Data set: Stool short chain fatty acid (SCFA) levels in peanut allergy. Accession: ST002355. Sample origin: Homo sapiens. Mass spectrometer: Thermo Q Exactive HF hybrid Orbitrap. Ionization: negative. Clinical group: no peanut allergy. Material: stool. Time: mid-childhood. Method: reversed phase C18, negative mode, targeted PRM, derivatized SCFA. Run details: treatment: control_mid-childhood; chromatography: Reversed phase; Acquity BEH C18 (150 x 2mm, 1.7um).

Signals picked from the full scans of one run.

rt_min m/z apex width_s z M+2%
4.02 179.0932 1.9e4 4 - -
4.02 186.0304 1.7e4 2 - -
4.03 189.0300 3.0e4 6 - -
4.03 168.0294 2.6e4 5 - -
4.03 225.1070 2.2e4 4 - -
4.03 188.0824 1.9e4 2 - -
4.05 188.8870 1.3e4 5 - -
4.05 164.8946 1.3e4 7 - -
4.06 324.9080 2.0e4 8 - -
4.06 269.8565 1.8e4 7 - -
4.06 271.8545 1.8e4 4 - -
4.07 241.9104 1.4e4 3 - -
4.07 174.9145 1.1e4 4 - -
4.07 230.8817 3.0e4 14 - -
4.07 251.9952 2.0e4 15 - -
4.08 205.9372 3.9e4 8 - -
4.08 173.9552 1.3e4 2 - -
4.08 160.8427 3.1e4 6 - -
4.08 225.0990 1.3e4 2 - -
4.08 245.8635 1.3e4 1 - -
4.08 153.9323 1.2e4 3 - -
4.09 168.9053 1.7e4 4 - -
4.09 249.9418 1.3e4 4 - -
4.09 233.9354 1.2e4 2 - -
4.09 157.8621 2.2e4 12 - -
4.09 216.9090 1.4e4 2 - -
4.09 177.9123 1.3e4 4 - -
4.09 265.0943 1.2e4 3 - -
4.09 306.0844 9.6e3 2 - -
4.10 466.8167 1.6e4 2 - -
4.10 273.9184 1.6e4 13 - -
4.10 232.9442 1.7e4 13 - -
4.10 179.9020 1.6e4 14 - -
4.10 161.9248 1.1e4 5 - -
4.11 222.9026 1.3e4 2 - -
4.11 252.9162 1.2e4 2 - -
4.11 154.9227 1.9e4 21 - -
4.11 234.9115 1.8e4 20 - -
4.11 240.9552 1.3e4 8 - -
4.11 320.8643 1.2e4 2 - -
4.12 262.9118 4.6e4 20 - -
4.12 198.8848 2.5e4 17 - -
4.12 250.8875 2.2e4 20 - -
4.12 241.9104 1.5e4 2 - -
4.12 357.8387 1.4e4 3 - -
4.12 316.9479 1.3e4 5 - -
4.12 328.9040 2.4e4 20 - -
4.12 267.8480 1.6e4 12 - -
4.12 184.8891 1.1e4 4 - -
4.12 152.8941 1.6e4 13 - -
4.12 349.9375 1.6e4 13 - -
4.13 253.9550 1.8e4 19 - -
4.13 274.0947 1.2e4 5 - -
4.13 234.0630 1.2e4 4 - -
4.13 358.8414 2.5e4 10 - -
4.13 406.8466 2.2e4 9 - -
4.13 348.8593 1.8e4 14 - -
4.13 331.9326 1.8e4 18 - -
4.13 246.8476 1.4e4 12 - -
4.14 310.8642 2.4e4 10 - -
4.14 189.9233 1.6e4 8 - -
4.14 311.8520 1.3e4 8 - -
4.14 178.0251 1.2e4 3 - -
4.14 196.9212 2.2e4 20 - -
4.14 219.8623 1.8e4 12 - -
4.14 261.8924 1.7e4 7 - -
4.14 328.8308 1.5e4 6 - -
4.15 200.8803 1.4e4 6 - -
4.15 182.8993 4.3e4 18 - -
4.15 280.8250 1.6e4 10 - -
4.15 172.9572 1.1e4 3 - -
4.16 371.9011 3.3e4 30 - -
4.16 208.9312 2.6e4 23 - -
4.16 231.8535 1.2e4 5 - -
4.16 177.0662 9.4e3 2 - -
4.16 189.8701 2.5e4 17 - -
4.16 207.0517 2.3e4 2 - -
4.16 193.9316 1.4e4 11 - -
4.16 192.0520 1.2e4 3 - -
4.17 191.9456 1.8e4 28 - -
4.17 233.9346 1.3e4 3 - -
4.17 204.0773 1.2e4 5 - -
4.17 184.8945 1.7e4 11 - -
4.17 225.9554 1.4e4 13 - -
4.17 258.0997 1.1e4 1 - -
4.18 322.8867 2.2e4 19 - -
4.18 207.0515 1.9e4 2 - -
4.18 257.8566 1.7e4 11 - -
4.18 252.9163 1.5e4 4 - -
4.19 309.8565 3.1e4 17 - -
4.19 246.8864 2.6e4 26 - -
4.19 265.9106 2.2e4 25 - -
4.19 261.8510 3.5e4 17 - -
4.19 211.8304 1.7e4 12 - -
4.19 159.8592 1.5e4 8 - -
4.19 179.8412 2.5e4 18 - -
4.19 245.8635 1.7e4 16 - -
4.19 288.9366 1.6e4 13 - -
4.19 190.9759 1.6e4 3 - -
4.19 174.9143 1.1e4 3 - -
4.19 228.0988 1.0e4 2 - -
4.20 247.9236 2.1e4 17 - -
4.20 236.8776 1.5e4 11 - -
4.20 275.8744 1.2e4 3 - -
4.20 165.0185 1.2e4 3 - -
4.21 255.8665 3.1e4 18 - -
4.21 194.9267 2.2e4 18 - -
4.21 247.0948 1.2e4 2 - -
4.21 173.9552 1.2e4 2 - -
4.21 235.8613 1.1e4 4 - -
4.22 257.8636 2.7e4 21 - -
4.22 240.9552 1.4e4 3 - -
4.22 274.9372 1.2e4 4 - -
4.22 257.0892 1.1e4 3 - -
4.23 216.8531 2.1e4 16 - -
4.23 163.9405 2.0e4 18 - -
4.23 252.9034 1.4e4 9 - -
4.23 158.8922 1.3e4 6 - -
4.23 180.0601 1.3e4 7 - -
4.23 216.9090 1.2e4 5 - -
4.24 324.8588 1.6e4 13 - -
4.24 226.9273 2.1e4 26 - -
4.24 257.9136 1.9e4 19 - -
4.24 229.8740 1.6e4 13 - -
4.24 156.0292 1.5e4 4 - -
4.24 210.9400 1.2e4 4 - -
4.25 203.8439 2.7e4 19 - -
4.25 353.8961 2.6e4 28 - -
4.25 265.8900 2.1e4 18 - -
4.25 209.9349 1.8e4 15 - -
4.25 294.9534 1.8e4 18 - -
4.25 171.0767 1.5e4 7 - -
4.25 170.9846 1.2e4 1 - -
4.25 174.8864 3.8e4 18 - -
4.25 177.8440 3.0e4 16 - -
4.25 193.8150 2.9e4 23 - -
4.25 265.8955 1.9e4 14 - -
4.25 154.0136 1.5e4 4 - -
4.25 155.0089 1.3e4 4 - -
4.26 252.9163 1.6e4 2 - -
4.26 196.0624 1.6e4 2 - -
4.26 277.8768 1.5e4 10 - -
4.26 204.9349 1.3e4 12 - -
4.26 180.0519 1.2e4 2 - -
4.26 335.1111 1.3e4 2 - -
4.27 188.0935 1.3e4 1 - -
4.27 199.0065 1.1e4 3 - -
4.28 183.0768 1.3e4 5 - -
4.28 330.8992 1.1e4 2 - -
4.28 291.8837 1.6e4 13 - -
4.28 188.0672 1.4e4 2 - -
4.28 285.0842 1.3e4 2 - -
4.28 209.0175 1.3e4 3 - -
4.28 296.9428 1.1e4 2 - -
4.29 152.8941 1.4e4 2 - -
4.29 309.8703 1.7e4 11 - -
4.29 244.8504 1.5e4 18 - -
4.29 218.0335 1.4e4 2 - -
4.29 187.0064 1.2e4 3 - -
4.30 259.8611 1.6e4 10 - -
4.30 316.9479 1.3e4 6 - -
4.30 174.0513 1.3e4 2 - -
4.30 307.1162 1.1e4 2 - -
4.30 210.0627 1.4e4 5 - -
4.30 199.0832 1.4e4 2 - -
4.31 159.9809 1.5e4 5 - -
4.31 198.8079 1.2e4 2 - -
4.31 179.9020 1.2e4 2 - -
4.32 243.8664 1.7e4 16 - -
4.32 170.0466 1.5e4 2 - -
4.32 274.9372 1.4e4 2 - -
4.32 246.8476 1.4e4 3 - -
4.32 168.0293 1.2e4 6 - -
4.32 240.9553 1.4e4 4 - -
4.32 363.8755 1.2e4 1 - -
4.33 273.8773 1.8e4 9 - -
4.33 175.0265 1.7e4 2 - -
4.33 232.9442 1.7e4 4 - -
4.33 199.0383 1.6e4 4 - -
4.33 225.9554 1.3e4 3 - -
4.33 150.0299 1.2e4 2 - -
4.33 314.1010 1.2e4 2 - -
4.33 169.8328 1.6e4 9 - -
4.34 259.8162 2.1e4 23 - -
4.34 161.0558 1.8e4 11 - -
4.34 154.0137 1.1e4 1 - -
4.35 187.0065 1.7e4 2 - -
4.35 218.0780 1.4e4 2 - -
4.36 266.8826 1.6e4 8 - -
4.36 186.0432 1.4e4 7 - -
4.36 156.9149 1.3e4 6 - -
4.36 256.0947 1.2e4 2 - -
4.36 303.1212 1.6e4 4 - -
4.36 239.1287 1.4e4 2 - -
4.36 260.1154 1.3e4 2 - -
4.37 259.8611 1.4e4 2 - -
4.37 202.0830 1.3e4 3 - -
4.38 309.0955 1.6e4 6 - -
4.38 186.0248 1.6e4 5 - -
4.38 347.1110 1.3e4 3 - -
